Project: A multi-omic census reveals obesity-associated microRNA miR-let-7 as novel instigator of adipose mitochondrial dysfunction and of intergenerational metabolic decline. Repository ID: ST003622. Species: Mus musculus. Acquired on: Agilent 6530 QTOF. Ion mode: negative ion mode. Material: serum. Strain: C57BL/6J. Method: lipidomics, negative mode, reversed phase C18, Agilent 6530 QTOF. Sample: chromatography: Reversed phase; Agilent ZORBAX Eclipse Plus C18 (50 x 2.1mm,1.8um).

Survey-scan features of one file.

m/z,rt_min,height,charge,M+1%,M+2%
221.016,0.11,1.5e3,-,-,-
256.238,0.13,1.1e3,-,-,-
382.017,0.13,1.1e3,-,-,-
195.087,0.15,1.7e3,-,-,-
441.253,0.15,1.1e3,-,-,-
216.939,0.16,2.0e3,-,-,-
430.162,0.16,1.2e3,-,-,-
403.127,0.16,1.1e3,-,-,-
158.941,0.17,1.3e3,-,-,-
423.149,0.18,1.4e3,-,-,-
256.240,0.20,1.1e3,-,-,-
388.032,0.22,1.1e3,-,-,-
197.054,0.23,1.3e3,-,-,-
483.136,0.24,1.2e3,-,-,-
227.205,0.25,1.5e3,-,-,-
292.033,0.25,1.2e3,-,-,-
283.035,0.26,1.2e3,-,-,-
159.980,0.26,1.5e3,-,-,-
255.013,0.30,2.0e3,-,-,-
1336.752,0.61,1.4e3,-,-,-
1064.806,0.73,2.3e3,-,-,-
456.998,0.76,1.5e3,-,-,-
703.004,0.76,1.3e3,-,-,-
551.035,0.76,1.2e3,-,-,-
421.162,0.77,2.4e3,-,-,-
389.291,0.77,2.3e3,-,-,-
539.000,0.77,1.3e3,-,-,-
415.308,0.77,1.3e3,-,-,-
627.019,0.77,1.2e3,-,-,-
871.519,0.78,2.5e3,-,-,-
453.289,0.78,1.9e3,-,-,-
607.358,0.78,1.7e3,-,-,-
292.026,0.78,1.7e3,-,-,-
283.267,0.78,1.5e3,-,-,-
376.107,0.78,1.4e3,-,-,-
255.013,0.78,1.4e3,-,-,-
939.585,0.78,1.3e3,-,-,-
132.870,0.78,1.3e3,-,-,-
138.022,0.78,1.1e3,-,-,-
202.031,0.78,1.1e3,-,-,-
409.261,0.79,2.8e3,1,38,-
501.301,0.79,2.8e3,-,-,-
169.125,0.79,2.7e3,-,-,-
257.177,0.79,1.8e3,-,-,-
475.219,0.79,1.6e3,-,-,-
429.301,0.79,1.6e3,-,-,-
391.284,0.79,1.4e3,-,-,-
563.336,0.79,1.4e3,-,-,-
447.233,0.79,1.3e3,-,-,-
401.133,0.79,1.2e3,-,-,-
249.151,0.79,1.2e3,-,-,-
497.308,0.79,1.1e3,-,-,-
233.029,0.79,2.2e3,-,-,-
283.039,0.79,1.5e3,-,-,-
377.228,0.79,1.4e3,-,-,-
481.182,0.79,1.2e3,-,-,-
256.239,0.79,1.2e3,-,-,-
873.516,0.79,1.1e3,-,-,-
221.023,0.80,2.2e3,-,-,-
777.466,0.80,1.6e3,1,62,-
134.868,0.80,1.5e3,-,-,-
146.976,0.80,1.5e3,-,-,-
234.979,0.80,1.5e3,-,-,-
227.204,0.80,1.4e3,-,-,-
61.021,0.80,1.1e3,-,-,-
203.030,0.80,1.1e3,-,-,-
269.215,0.81,2.3e3,-,-,-
101.006,0.81,1.9e3,-,-,-
121.033,0.81,1.7e3,-,-,-
315.256,0.81,1.5e3,-,-,-
686.317,0.81,1.5e3,-,-,-
433.215,0.81,1.4e3,-,-,-
283.035,0.81,1.3e3,-,-,-
821.487,0.81,1.2e3,-,-,-
621.320,0.81,1.2e3,-,-,-
698.317,0.81,1.2e3,-,-,-
455.296,0.81,1.1e3,-,-,-
377.161,0.82,2.8e3,-,-,-
218.935,0.82,2.2e3,-,-,-
405.195,0.82,2.0e3,-,-,-
197.053,0.82,1.8e3,-,-,-
620.309,0.82,1.5e3,-,-,-
209.007,0.82,1.4e3,-,-,-
151.001,0.82,1.3e3,-,-,-
544.355,0.82,1.3e3,-,-,-
300.013,0.82,1.2e3,-,-,-
314.982,0.82,1.1e3,-,-,-
243.194,0.82,1.0e3,-,-,-
377.157,0.83,2.4e3,-,-,-
224.027,0.83,2.2e3,-,-,-
269.094,0.83,2.1e3,-,-,-
293.053,0.83,2.0e3,-,-,-
733.438,0.83,2.0e3,-,-,-
421.236,0.83,1.2e3,-,-,-
221.018,0.84,1.7e3,-,-,-
503.314,0.84,1.6e3,-,-,-
499.329,0.84,1.4e3,-,-,-
698.413,0.85,1.8e3,-,-,-
337.209,0.86,2.8e3,-,-,-
1186.147,0.87,2.4e3,-,-,-
